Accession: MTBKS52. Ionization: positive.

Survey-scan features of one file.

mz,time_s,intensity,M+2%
149.944,1162,1.7e1,-
139.017,1162,7.7e0,-
136.922,1162,3.0e0,-
143.959,1162,4.3e1,-
120.030,1162,2.0e0,-
117.936,1163,3.3e1,-
305.879,1163,2.0e0,-
143.962,1164,4.5e1,-
146.953,1164,2.1e1,-
298.908,1164,4.1e0,-
223.984,1164,4.1e0,-
151.950,1165,1.5e1,-
340.872,1165,3.0e0,-
112.951,1166,4.1e0,-
130.964,1167,4.3e1,-
